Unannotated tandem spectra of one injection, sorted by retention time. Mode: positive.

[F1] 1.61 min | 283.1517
strong (>30%): 283.152
medium (5-30%): 89.060 95.086 98.060 164.921 202.050 220.061 221.081 238.107 265.141
weak (<5%): 57.058 84.081 85.065 86.096 108.013 123.055 130.997 133.086 138.885 153.066 154.945 165.959 207.112 217.882 247.243 247.947

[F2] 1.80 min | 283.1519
strong (>30%): 283.152
medium (5-30%): 84.081
weak (<5%): 67.054 69.070 70.065 72.081 85.028 89.060 95.049 97.065 107.049 116.070 121.102 133.086 164.920 164.930 177.055 187.918 239.982 247.097 265.141

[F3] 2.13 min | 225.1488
strong (>30%): 70.065 83.049 85.065 93.070 99.044 105.070 107.086 109.065 109.101 110.060 111.081 121.065 121.101 123.081 125.060 127.076 135.081 149.096 151.075 153.066 163.076 163.112 165.055 166.050 167.107 179.118 180.102 181.086 181.098 191.107 207.102 207.138 208.097 208.133 209.081 209.117

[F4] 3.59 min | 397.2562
strong (>30%): 397.256
medium (5-30%): 81.070 126.092 137.060 180.102 188.071 379.245
weak (<5%): 67.055 81.034 83.086 85.065 93.070 95.049 95.086 105.070 107.086 109.065 111.044 119.086 121.065 121.102 123.081 125.097 130.065 131.086 133.101 135.081 143.107 145.065 145.102 149.096 159.092 159.117 161.133 181.050 283.097

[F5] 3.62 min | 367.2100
strong (>30%): 367.209
medium (5-30%): 67.055 69.070 81.034 81.070 83.049 83.086 86.097 93.070 95.049 95.085 97.065 99.044 107.085 109.101 111.080 119.086 121.065 121.101 123.081 126.091 133.101 135.117 137.096 147.117 151.112 159.117 161.096 163.112 168.102 177.092 180.102 181.105 267.159 297.185
weak (<5%): 99.081

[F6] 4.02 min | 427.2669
strong (>30%): 81.070 93.070 107.086 427.267
medium (5-30%): 67.055 71.049 83.086 91.889 95.049 95.086 97.065 109.065 119.086 121.101 123.081 125.096 126.092 127.076 127.112 131.086 133.102 135.081 135.117 139.076 145.101 147.117 151.112 157.101 159.117 168.102 173.132 180.102 243.149 292.227 302.139 303.170

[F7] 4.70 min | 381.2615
strong (>30%): 381.261
medium (5-30%): 79.054 81.070 93.070 95.086 107.085 109.101 119.086 121.102 133.101 145.101 161.132
weak (<5%): 57.070 69.070 78.982 85.029 97.065 123.116 125.097 128.063 155.984 203.181

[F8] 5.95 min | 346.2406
strong (>30%): 346.241
weak (<5%): 57.070 62.889 67.055 69.070 81.070 83.086 85.101 89.060 91.888 92.981 95.086 97.065 97.101 99.044 101.060 104.853 107.085 109.101 113.060 119.086 123.081 139.112 151.096 169.086 201.934 225.839 237.113 327.309

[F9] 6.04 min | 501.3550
strong (>30%): 501.355
medium (5-30%): 57.071 71.086 89.060 90.977 91.889 141.085 219.962 220.794 221.108 231.764 304.129 458.094

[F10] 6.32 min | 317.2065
strong (>30%): 317.207
medium (5-30%): 90.977 95.086 97.065 99.044 101.060 115.075 123.081 182.895
weak (<5%): 51.046 57.034 62.982 85.101 103.885 125.011 125.096 137.097 139.983 146.982 249.915

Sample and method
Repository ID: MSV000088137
